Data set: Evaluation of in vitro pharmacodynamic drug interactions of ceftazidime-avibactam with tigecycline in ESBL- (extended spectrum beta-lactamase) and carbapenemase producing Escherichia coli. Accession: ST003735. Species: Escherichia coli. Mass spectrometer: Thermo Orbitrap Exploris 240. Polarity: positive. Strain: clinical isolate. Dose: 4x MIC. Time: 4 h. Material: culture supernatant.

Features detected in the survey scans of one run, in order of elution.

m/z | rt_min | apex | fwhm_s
779.4147 | 11.16 | 5.6e5 | 10
491.2091 | 11.16 | 5.3e5 | 7
173.0920 | 11.17 | 7.2e5 | 7
231.0974 | 11.17 | 5.6e5 | 16
368.1465 | 11.17 | 5.5e5 | 10
242.1862 | 11.19 | 1.9e6 | 10
260.1895 | 11.19 | 5.6e5 | 7
603.3341 | 11.20 | 1.8e6 | 16
282.1788 | 11.20 | 7.9e5 | 7
274.2125 | 11.22 | 2.0e6 | 8
625.2936 | 11.22 | 5.9e5 | 11
70.0650 | 11.24 | 4.0e6 | 8
375.2237 | 11.24 | 3.3e6 | 6
289.2001 | 11.24 | 3.1e6 | 7
575.3983 | 11.24 | 7.2e5 | 6
376.1713 | 11.25 | 3.2e6 | 8
387.1873 | 11.27 | 1.5e6 | 12
207.0974 | 11.27 | 7.4e5 | 8
118.0861 | 11.28 | 4.8e6 | 55
201.0869 | 11.28 | 2.8e6 | 6
690.4024 | 11.28 | 8.1e5 | 9
625.3408 | 11.30 | 5.7e6 | 8
342.1770 | 11.30 | 4.3e6 | 7
313.1743 | 11.30 | 2.8e6 | 7
317.2181 | 11.30 | 2.1e6 | 8
610.2822 | 11.30 | 1.3e6 | 29
604.2819 | 11.30 | 9.8e5 | 9
225.1233 | 11.30 | 8.5e5 | 10
369.2495 | 11.30 | 6.2e5 | 10
334.1796 | 11.31 | 2.1e6 | 7
375.2060 | 11.31 | 1.8e6 | 11
240.0978 | 11.31 | 8.4e5 | 7
388.1826 | 11.31 | 7.8e5 | 11
665.3610 | 11.31 | 7.0e5 | 7
584.3396 | 11.33 | 1.5e6 | 10
410.1645 | 11.33 | 5.6e5 | 6
330.2022 | 11.33 | 5.2e5 | 7
72.0807 | 11.34 | 3.6e6 | 27
150.0582 | 11.34 | 3.4e6 | 12
601.3410 | 11.34 | 1.8e6 | 7
